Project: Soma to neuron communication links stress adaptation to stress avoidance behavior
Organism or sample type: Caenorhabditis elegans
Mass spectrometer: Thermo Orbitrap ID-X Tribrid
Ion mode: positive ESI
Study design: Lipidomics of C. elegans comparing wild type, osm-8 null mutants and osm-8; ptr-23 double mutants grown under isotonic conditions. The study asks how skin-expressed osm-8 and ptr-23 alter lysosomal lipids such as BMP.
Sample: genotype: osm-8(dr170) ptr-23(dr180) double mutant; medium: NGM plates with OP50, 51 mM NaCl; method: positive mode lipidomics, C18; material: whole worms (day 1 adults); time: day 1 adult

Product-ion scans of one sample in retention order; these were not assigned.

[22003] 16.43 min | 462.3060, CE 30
m/z,Relative
446.444,470
430.487,480
267.735,550
102.128,912
88.112,999
63.019,385
54.895,401

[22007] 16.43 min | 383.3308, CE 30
m/z,Relative
383.330,999
348.491,249
164.299,240
107.520,252
88.364,206

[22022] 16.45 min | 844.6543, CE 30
m/z,Relative
728.113,90
679.599,93
655.074,80
589.557,218
534.150,84
423.152,81
392.293,163
365.353,221
339.290,999
322.344,95
307.300,284
184.074,107
164.795,72
158.129,185
142.964,84
135.118,83
121.102,133
95.085,108

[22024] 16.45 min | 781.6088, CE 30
m/z,Relative
525.799,323
414.113,345
184.073,360
155.028,324
118.123,999

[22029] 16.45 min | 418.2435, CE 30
m/z,Relative
366.651,254
102.127,302
97.065,254
88.112,999
76.879,251
59.075,262
59.060,303

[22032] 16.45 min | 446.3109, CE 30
m/z,Relative
351.383,225
273.096,209
102.128,358
88.112,999

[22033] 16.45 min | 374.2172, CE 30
m/z,Relative
312.260,473
104.896,427
99.043,519
88.112,999
59.060,511

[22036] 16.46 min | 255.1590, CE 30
m/z,Relative
186.407,889
181.538,833
137.181,775
119.229,866
118.218,830
85.466,790
81.938,766
70.622,745
58.778,999

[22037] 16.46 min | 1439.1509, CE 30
m/z,Relative
1067.295,440
578.571,875
405.322,361
203.857,369
190.014,370
184.073,999

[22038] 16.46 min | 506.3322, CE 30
m/z,Relative
197.506,256
127.649,213
88.112,999
77.409,246
63.753,250
59.060,242
58.868,238

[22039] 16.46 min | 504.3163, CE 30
m/z,Relative
314.178,325
247.440,258
96.550,244
88.112,999
56.921,250

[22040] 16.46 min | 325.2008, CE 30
m/z,Relative
185.270,999
151.140,784
109.023,976
88.111,823
85.231,961
75.382,857
63.762,816

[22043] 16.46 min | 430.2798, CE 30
m/z,Relative
225.996,221
102.128,396
88.112,999
69.467,267
57.167,256
50.145,229

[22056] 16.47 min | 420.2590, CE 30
m/z,Relative
342.227,727
176.857,755
99.044,907
59.060,999

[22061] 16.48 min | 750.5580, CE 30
m/z,Relative
88.112,999

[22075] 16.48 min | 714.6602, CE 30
m/z,Relative
605.635,999
522.131,963
259.502,896
117.804,899
79.557,846

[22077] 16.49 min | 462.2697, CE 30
m/z,Relative
174.930,401
121.077,410
102.128,929
88.112,999
59.060,403

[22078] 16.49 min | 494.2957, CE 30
m/z,Relative
400.288,746
157.648,981
148.761,779
119.645,792
88.112,999
54.571,805

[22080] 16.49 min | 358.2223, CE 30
m/z,Relative
102.127,693
88.112,999
63.073,348
59.938,346

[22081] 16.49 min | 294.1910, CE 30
m/z,Relative
286.491,786
277.864,955
225.217,999
213.343,790
53.657,858

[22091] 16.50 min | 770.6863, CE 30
m/z,Relative
268.264,41
250.253,364
88.112,999

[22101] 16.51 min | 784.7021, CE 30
m/z,Relative
184.074,55
102.127,999

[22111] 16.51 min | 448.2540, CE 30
m/z,Relative
402.669,253
301.899,254
243.882,255
88.112,999

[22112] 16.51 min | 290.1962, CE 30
m/z,Relative
187.976,503
169.087,999
169.014,388

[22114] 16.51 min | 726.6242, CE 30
m/z,Relative
688.090,303
628.894,395
180.084,357
173.081,598
128.026,368
113.060,999
98.937,301
83.049,391
79.974,305
78.939,317

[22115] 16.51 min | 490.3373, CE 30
m/z,Relative
223.284,297
153.828,309
102.031,287
88.112,999
59.060,482

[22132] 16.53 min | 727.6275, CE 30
m/z,Relative
647.121,327
228.403,389
228.308,395
173.082,641
113.060,999

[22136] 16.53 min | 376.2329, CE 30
m/z,Relative
292.815,477
161.546,473
105.042,483
88.112,999
69.487,459
67.853,494
62.304,451

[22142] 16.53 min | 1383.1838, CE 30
m/z,Relative
288.602,917
273.904,999

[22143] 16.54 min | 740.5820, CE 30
m/z,Relative
697.520,687
566.454,669
166.196,630
159.101,999

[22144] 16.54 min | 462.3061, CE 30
m/z,Relative
356.410,820
145.820,807
102.128,999
97.065,829
80.099,845
52.069,919

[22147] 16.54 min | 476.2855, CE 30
m/z,Relative
299.018,897
271.045,999
55.951,845
54.042,857

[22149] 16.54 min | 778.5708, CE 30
m/z,Relative
186.078,187
185.076,287
184.073,999

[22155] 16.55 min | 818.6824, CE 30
m/z,Relative
185.076,113
184.073,999

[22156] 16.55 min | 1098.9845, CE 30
m/z,Relative
823.715,214
611.707,239
173.080,999

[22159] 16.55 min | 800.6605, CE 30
m/z,Relative
659.592,118
620.599,83
604.605,60
602.591,136
590.585,47
268.264,65
251.258,43
250.253,709
238.254,138
184.073,999
184.052,48

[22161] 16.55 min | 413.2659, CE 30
m/z,Relative
413.269,999
390.850,284
301.142,652
101.308,316
82.578,267
77.257,348
50.341,299

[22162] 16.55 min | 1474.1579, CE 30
m/z,Relative
1114.178,101
604.577,777
603.572,999
590.555,149
589.559,133
419.309,93
412.940,93
406.312,137
392.289,163
340.294,220
339.290,592
307.299,202
184.072,102

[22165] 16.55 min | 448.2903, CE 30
m/z,Relative
391.173,567
180.895,547
88.112,999
55.105,482
54.831,517

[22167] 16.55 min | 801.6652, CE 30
m/z,Relative
603.589,60
251.256,78
250.252,160
184.073,999

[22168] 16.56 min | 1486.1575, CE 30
m/z,Relative
673.375,54
509.271,54
418.309,194
392.293,147
339.289,999
322.902,50
307.299,95
213.052,49
184.073,60

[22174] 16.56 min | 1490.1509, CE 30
m/z,Relative
620.566,94
619.566,999
392.292,111
339.289,344

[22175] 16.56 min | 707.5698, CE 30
m/z,Relative
707.571,246
663.456,432
607.391,922
551.323,999
495.265,860
434.447,141
331.876,129
289.104,139

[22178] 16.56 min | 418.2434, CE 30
m/z,Relative
306.245,854
166.201,898
165.536,765
137.692,788
64.770,999
51.269,959

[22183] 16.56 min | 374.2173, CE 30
m/z,Relative
304.233,920
294.892,781
236.270,999
110.132,890

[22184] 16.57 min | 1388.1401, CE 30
m/z,Relative
226.223,999
184.073,963
169.947,822
163.887,705
154.864,736

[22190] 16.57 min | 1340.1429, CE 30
m/z,Relative
890.276,72
674.010,66
392.291,264
339.289,999
319.305,72
307.299,145
202.097,70

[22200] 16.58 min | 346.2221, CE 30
m/z,Relative
254.141,891
78.797,982
50.921,999

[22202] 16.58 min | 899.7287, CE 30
m/z,Relative
407.093,558
184.074,778
176.056,999

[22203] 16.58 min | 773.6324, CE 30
m/z,Relative
184.073,999
173.081,49
113.059,127

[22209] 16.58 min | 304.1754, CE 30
m/z,Relative
282.542,853
135.160,806
115.379,875
103.812,867
82.567,815
70.534,999
69.781,867
53.880,831
